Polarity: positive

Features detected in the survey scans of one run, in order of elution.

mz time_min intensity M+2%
453.791 15.25 2.7e1 -
678.690 15.25 2.6e1 -
498.500 15.25 2.5e1 -
546.510 15.25 2.3e1 -
829.498 15.25 2.2e1 -
583.592 15.25 2.2e1 -
456.442 15.25 1.3e1 -
215.886 15.25 1.0e1 -
634.624 15.26 3.9e1 -
572.514 15.26 2.1e1 -
111.277 15.26 1.5e1 -
506.245 15.26 1.4e1 -
112.084 15.26 1.2e1 -
115.966 15.26 6.1e1 -
186.982 15.26 5.4e1 -
604.577 15.26 5.1e1 -
592.570 15.26 5.0e1 -
284.913 15.26 4.5e1 -
142.989 15.26 4.1e1 -
558.504 15.26 1.8e1 -
167.982 15.26 1.6e1 -
620.609 15.27 4.8e1 -
594.581 15.27 4.4e1 -
622.622 15.27 4.3e1 -
511.497 15.27 2.5e1 -
509.476 15.27 1.9e1 -
494.807 15.27 1.4e1 -
413.264 15.27 1.4e1 -
183.960 15.27 1.3e1 -
641.137 15.27 1.0e1 -
636.629 15.28 4.0e1 -
630.588 15.28 3.2e1 -
244.887 15.28 2.8e1 -
124.967 15.28 1.7e1 -
113.968 15.28 1.6e1 -
601.539 15.28 1.4e1 -
484.361 15.28 1.1e1 -
568.575 15.29 3.8e1 -
546.489 15.29 3.8e1 -
496.481 15.29 3.5e1 -
660.631 15.29 3.4e1 -
567.571 15.29 2.6e1 -
504.451 15.29 1.9e1 -
514.520 15.29 1.8e1 -
715.172 15.29 1.8e1 -
659.615 15.29 1.5e1 -
556.458 15.29 1.5e1 -
512.397 15.29 1.4e1 -
102.128 15.29 1.3e1 -
674.661 15.30 2.5e1 -
471.320 15.30 1.6e1 -
564.550 15.31 6.1e1 -
524.512 15.31 5.6e1 -
536.509 15.31 4.7e1 -
616.580 15.31 3.9e1 -
146.981 15.31 3.0e1 -
593.578 15.31 2.9e1 -
676.668 15.31 2.2e1 -
182.184 15.31 1.5e1 -
186.977 15.31 6.1e1 -
510.490 15.31 4.4e1 -
156.993 15.31 2.3e1 -
516.452 15.31 1.5e1 -
795.549 15.31 9.1e0 -
371.102 15.32 3.3e1 -
114.015 15.32 2.9e1 -
565.541 15.32 2.4e1 -
424.367 15.32 1.7e1 -
137.962 15.32 1.4e1 -
568.190 15.32 1.3e1 -
145.957 15.33 5.6e1 -
508.485 15.33 4.5e1 -
563.533 15.33 2.8e1 -
256.912 15.33 2.7e1 -
101.964 15.33 2.2e1 -
111.279 15.33 1.0e1 -
538.523 15.34 5.7e1 -
223.990 15.34 5.2e1 -
498.494 15.34 2.8e1 -
614.561 15.34 2.8e1 -
605.578 15.34 2.4e1 -
595.603 15.34 2.4e1 -
584.500 15.34 2.2e1 -
245.882 15.35 4.8e1 -
510.503 15.35 4.6e1 -
588.552 15.35 3.8e1 -
441.319 15.35 3.6e1 -
241.887 15.35 2.6e1 -
525.519 15.35 1.9e1 -
536.519 15.36 6.0e1 -
620.602 15.36 5.6e1 -
656.613 15.36 2.9e1 -
579.567 15.36 2.5e1 -
286.903 15.36 2.3e1 -
182.193 15.36 2.3e1 -
527.527 15.36 1.7e1 -
706.689 15.36 1.6e1 -
574.531 15.37 4.4e1 -
520.483 15.37 3.6e1 -
646.626 15.37 3.6e1 -
